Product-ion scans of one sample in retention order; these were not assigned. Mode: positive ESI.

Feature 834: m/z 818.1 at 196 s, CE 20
mz | I
---: | ---:
89.1 | 999
133.1 | 973
103.1 | 845
147.1 | 428
131.1 | 351
191.1 | 348
115.1 | 264
87.1 | 247
177.1 | 227
205.1 | 211

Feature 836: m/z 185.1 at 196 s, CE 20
mz | I
---: | ---:
126.1 | 999
123.1 | 485
98.1 | 385
95.1 | 300
114.1 | 273
131.1 | 198
72.1 | 172
143.1 | 113
128.1 | 102
151.1 | 99
125.1 | 96
79.1 | 86
185.1 | 83
81.1 | 82

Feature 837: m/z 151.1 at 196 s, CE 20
mz | I
---: | ---:
123.1 | 999
105.1 | 463
67.1 | 422
89.1 | 375

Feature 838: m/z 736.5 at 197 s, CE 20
mz | I
---: | ---:
89.1 | 999
103.1 | 718
133.1 | 708
147.1 | 488
177.1 | 409
87.0 | 269
117.1 | 265
87.1 | 212
115.1 | 206
101.1 | 193
191.1 | 183
85.1 | 177
145.1 | 175
129.1 | 169

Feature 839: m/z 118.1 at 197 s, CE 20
mz | I
---: | ---:
72.1 | 999

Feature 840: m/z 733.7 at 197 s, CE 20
mz | I
---: | ---:
89.1 | 999
133.1 | 462
103.1 | 393
147.1 | 314
177.1 | 266
191.1 | 229
87.0 | 206
101.1 | 183
101.1 | 166
87.1 | 134
117.1 | 133
145.1 | 132
205.2 | 117
131.1 | 113

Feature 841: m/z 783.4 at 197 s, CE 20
mz | I
---: | ---:
89.1 | 999
133.1 | 566
103.1 | 539
147.1 | 333
191.1 | 310
177.1 | 275
101.1 | 252
87.1 | 237
357.3 | 217
101.1 | 187
159.1 | 155
115.1 | 155
161.1 | 145

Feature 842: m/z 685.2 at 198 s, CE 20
mz | I
---: | ---:
89.1 | 999
133.1 | 559
103.1 | 399
147.1 | 301
177.1 | 264
101.1 | 225
87.0 | 222
191.1 | 195

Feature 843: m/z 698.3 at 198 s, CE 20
mz | I
---: | ---:
89.1 | 999
133.1 | 609
103.1 | 575
147.1 | 358
177.1 | 272
191.1 | 249
117.1 | 162
145.1 | 159
87.1 | 153
131.1 | 148
101.1 | 135
235.2 | 135

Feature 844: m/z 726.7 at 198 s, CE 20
mz | I
---: | ---:
89.1 | 999
133.1 | 732
103.1 | 485
147.1 | 397
191.1 | 330
87.0 | 244
101.1 | 228
177.1 | 210
235.2 | 190
87.1 | 184
101.1 | 176
85.1 | 169
161.1 | 165
724.5 | 146

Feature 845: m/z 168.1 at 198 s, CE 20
mz | I
---: | ---:
89.1 | 999
123.1 | 353
95.1 | 313
151.1 | 251
81.1 | 192
67.1 | 138
79.1 | 122
97.1 | 98
125.1 | 98
133.1 | 70

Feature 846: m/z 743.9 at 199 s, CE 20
mz | I
---: | ---:
89.1 | 999
133.1 | 767
103.1 | 678
147.1 | 400
177.1 | 306
87.1 | 292
191.1 | 288
101.1 | 273
101.1 | 218
87.0 | 196
129.1 | 181
161.1 | 166
131.1 | 163
115.1 | 161

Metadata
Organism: Homo sapiens
Mass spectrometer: Bruker Impact II QqTOF
Study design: Serum metabolomics of adults with NAFLD-related cirrhosis, grouped as compensated or decompensated at baseline. The study asks whether serum metabolic signatures support gut microbial signatures of hepatic decompensation.
Method: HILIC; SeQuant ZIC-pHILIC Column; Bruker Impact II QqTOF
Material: serum
Clinical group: compensated NAFLD-related cirrhosis
This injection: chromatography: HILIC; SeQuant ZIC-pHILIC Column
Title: Cirrhosis-related metabolomics study
